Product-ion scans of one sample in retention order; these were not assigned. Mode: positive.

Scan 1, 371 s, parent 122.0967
strong (>30%): 122.097
weak (<5%): 55.845 57.116 58.315 58.878 61.374 64.472 77.195 77.615 83.061 101.314 105.162 115.429

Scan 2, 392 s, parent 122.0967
strong (>30%): 122.097
weak (<5%): 53.912 55.992 67.916 81.964 89.112 99.035 104.955

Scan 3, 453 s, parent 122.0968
strong (>30%): 122.097
medium (5-30%): 81.045
weak (<5%): 83.061 91.036 108.919 111.851

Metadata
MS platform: Q Exactive
Study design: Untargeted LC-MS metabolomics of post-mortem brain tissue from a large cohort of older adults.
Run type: blank
Title: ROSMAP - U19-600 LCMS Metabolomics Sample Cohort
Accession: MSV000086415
